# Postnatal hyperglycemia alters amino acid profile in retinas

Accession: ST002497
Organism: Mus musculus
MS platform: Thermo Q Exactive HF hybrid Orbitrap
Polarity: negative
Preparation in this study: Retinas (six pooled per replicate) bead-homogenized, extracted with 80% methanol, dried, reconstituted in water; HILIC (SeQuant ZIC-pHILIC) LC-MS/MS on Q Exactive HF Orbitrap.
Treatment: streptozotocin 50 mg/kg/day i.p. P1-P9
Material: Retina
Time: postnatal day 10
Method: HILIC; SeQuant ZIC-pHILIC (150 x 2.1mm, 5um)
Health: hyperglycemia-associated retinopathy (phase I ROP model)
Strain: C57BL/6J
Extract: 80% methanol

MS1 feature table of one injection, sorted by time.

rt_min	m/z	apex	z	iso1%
12.36	146.996	6.6e4	-	-
12.36	361.018	3.8e4	-	-
12.36	306.066	2.9e4	2	28
12.36	397.130	2.8e4	1	19
12.36	339.057	2.8e4	-	-
12.36	313.004	2.0e4	-	-
12.36	246.968	1.7e4	-	-
12.38	526.153	1.7e4	-	-
12.40	85.028	1.4e5	-	-
12.40	94.992	2.0e4	-	-
12.40	128.991	1.7e4	-	-
12.42	136.990	2.2e4	-	-
12.45	171.040	7.8e4	1	7
12.45	147.040	3.8e4	-	-
12.45	188.938	2.5e4	-	-
12.45	174.051	2.2e4	-	-
12.47	243.027	6.5e4	-	-
12.47	156.942	6.0e4	-	-
12.47	189.051	5.2e4	-	-
12.47	235.953	2.3e4	-	-
12.47	154.946	2.2e4	-	-
12.47	297.972	2.1e4	-	-
12.47	218.030	1.7e4	-	-
12.47	163.999	1.6e4	-	-
12.49	229.082	1.5e5	1	10
12.49	253.049	1.1e5	1	9
12.49	364.985	6.7e4	-	-
12.49	382.995	6.6e4	-	-
12.49	260.088	5.9e4	1	10
12.49	369.021	5.0e4	1	10
12.49	254.015	4.2e4	-	-
12.49	173.015	3.5e4	-	-
12.49	341.109	3.0e4	-	-
12.49	191.066	3.0e4	-	-
12.49	390.981	2.8e4	-	-
12.49	293.012	2.3e4	-	-
12.49	533.136	2.0e4	-	-
12.49	426.161	2.0e4	-	-
12.49	442.962	2.0e4	-	-
12.49	222.914	2.0e4	-	-
12.49	328.058	1.9e4	-	-
12.49	134.960	1.8e4	-	-
12.49	129.044	1.7e4	-	-
12.49	236.077	1.6e4	-	-
12.49	391.004	1.6e4	-	-
12.51	152.979	6.6e4	-	-
12.51	162.959	3.6e4	-	-
12.51	122.966	2.7e4	-	-
12.51	166.956	2.6e4	-	-
12.51	213.001	2.4e4	-	-
12.51	192.972	2.4e4	-	-
12.51	184.967	2.2e4	-	-
12.51	211.034	2.2e4	-	-
12.51	173.957	1.8e4	-	-
12.56	367.051	3.8e4	-	-
12.56	94.963	3.1e4	-	-
12.56	208.045	3.0e4	-	-
12.56	268.086	1.7e4	-	-
12.56	267.958	1.6e4	-	-
12.59	201.985	5.7e4	-	-
12.59	190.971	3.4e4	-	-
12.59	128.992	2.0e4	-	-
12.59	235.961	1.8e4	-	-
12.59	91.005	1.6e4	-	-
12.61	233.077	8.3e4	1	9
12.61	93.018	3.8e4	-	-
12.61	324.995	1.9e4	-	-
12.61	228.027	1.9e4	-	-
12.61	261.016	1.7e4	-	-
12.61	354.021	1.7e4	-	-
12.61	337.041	1.6e4	-	-
12.63	303.013	1.4e5	-	-
12.63	275.125	6.4e4	1	10
12.63	195.968	3.7e4	-	-
12.63	83.013	3.0e4	-	-
12.63	94.996	2.6e4	-	-
12.63	161.008	2.4e4	-	-
12.63	385.062	2.1e4	-	-
12.66	217.988	7.2e4	-	-
12.66	223.993	5.5e4	-	-
12.66	444.032	4.4e4	-	-
12.66	340.997	3.1e4	-	-
12.66	350.049	2.2e4	-	-
12.68	391.033	6.3e4	1	18
12.68	422.050	4.6e4	-	-
12.68	191.067	2.9e4	-	-
12.68	173.067	2.7e4	-	-
12.70	409.043	1.1e5	-	-
12.70	421.039	8.4e4	1	12
12.70	83.024	7.9e4	-	-
12.70	370.031	4.7e4	-	-
12.70	661.047	2.0e4	-	-
12.70	180.003	2.0e4	-	-
12.70	542.009	1.9e4	-	-
12.72	280.103	1.2e5	1	12
12.72	379.008	1.1e5	-	-
12.72	439.049	6.2e4	-	-
12.72	427.053	6.2e4	-	-
12.72	141.008	6.1e4	-	-
12.72	297.955	5.5e4	-	-
12.72	145.051	4.6e4	-	-
12.72	520.027	2.8e4	-	-
12.72	759.024	2.6e4	-	-
12.72	82.040	2.4e4	-	-
12.72	275.082	2.4e4	-	-
12.72	408.047	2.2e4	-	-
12.72	498.967	2.1e4	-	-
12.72	425.038	1.9e4	-	-
12.72	426.057	1.8e4	-	-
12.72	407.027	1.7e4	-	-
12.72	330.953	1.7e4	-	-
12.74	298.023	1.3e5	1	11
12.74	259.970	1.2e5	-	-
12.74	316.034	6.1e4	-	-
12.74	357.947	5.7e4	-	-
12.74	240.018	5.1e4	-	-
12.74	618.004	4.3e4	-	-
12.74	715.981	3.7e4	-	-
12.74	314.018	3.5e4	-	-
12.74	378.080	3.0e4	-	-
12.74	377.921	2.2e4	-	-
12.74	366.974	2.2e4	-	-
12.74	124.050	2.0e4	-	-
12.74	857.001	1.9e4	-	-
12.74	197.103	1.6e4	-	-
12.76	261.028	1.2e5	-	-
12.76	476.985	5.0e4	-	-
12.76	337.011	4.2e4	-	-
12.76	91.029	3.5e4	-	-
12.76	813.959	3.0e4	-	-
12.76	694.921	2.0e4	-	-
12.76	171.067	2.0e4	-	-
12.76	150.066	1.8e4	-	-
12.76	118.040	1.8e4	-	-
12.79	219.977	1.3e5	-	-
12.79	194.996	6.4e4	-	-
12.79	92.024	6.2e4	-	-
12.79	574.962	5.0e4	-	-
12.79	78.971	4.5e4	-	-
12.79	463.064	3.5e4	-	-
12.79	110.035	2.4e4	-	-
12.79	245.006	2.4e4	-	-
12.79	120.056	2.3e4	-	-
12.79	186.077	2.1e4	-	-
12.79	911.935	1.9e4	-	-
12.79	396.000	1.8e4	-	-
12.79	68.013	1.8e4	-	-
12.79	111.055	1.8e4	-	-
12.79	138.066	1.6e4	-	-
12.81	78.945	9.3e4	-	-
12.81	109.040	9.3e4	-	-
12.81	132.056	6.4e4	-	-
12.81	145.051	6.0e4	-	-
12.81	672.939	5.5e4	-	-
12.81	163.061	4.7e4	-	-
12.81	424.966	4.2e4	-	-
12.81	770.916	3.6e4	-	-
12.81	136.051	3.5e4	-	-
12.81	81.045	2.8e4	-	-
12.81	221.984	2.1e4	-	-
12.81	868.893	1.8e4	-	-
12.81	404.053	1.7e4	-	-
12.83	433.942	1.3e5	-	-
12.83	131.035	6.4e4	-	-
12.83	386.974	6.4e4	-	-
12.83	455.925	4.4e4	-	-
12.83	157.051	2.9e4	-	-
12.83	404.984	2.8e4	-	-
12.83	108.019	2.6e4	-	-
12.83	159.066	2.6e4	-	-
12.83	798.383	2.2e4	-	-
12.83	238.054	2.2e4	-	-
12.83	555.865	2.2e4	-	-
12.83	95.024	2.0e4	-	-
12.83	309.011	1.9e4	-	-
12.83	280.035	1.8e4	-	-
12.83	269.090	1.7e4	-	-
12.83	819.904	1.7e4	-	-
12.86	531.919	1.1e5	-	-
12.86	139.982	5.7e4	-	-
12.86	219.061	3.9e4	-	-
12.86	457.888	2.4e4	-	-
12.86	91.039	2.3e4	-	-
12.86	651.879	2.1e4	-	-
12.86	461.766	1.9e4	-	-
12.86	308.057	1.7e4	-	-
12.88	158.924	1.3e5	-	-
12.88	136.961	7.1e4	-	-
12.88	163.024	6.5e4	-	-
12.88	629.897	6.2e4	-	-
12.88	93.018	4.0e4	-	-
12.88	222.861	3.6e4	-	-
12.88	727.874	3.4e4	-	-
12.88	825.851	2.8e4	-	-
12.88	517.998	2.6e4	-	-
12.88	185.901	2.5e4	-	-
12.88	553.901	2.1e4	-	-
12.88	82.029	1.8e4	-	-
12.88	353.541	1.8e4	-	-
12.90	152.926	9.1e4	-	-
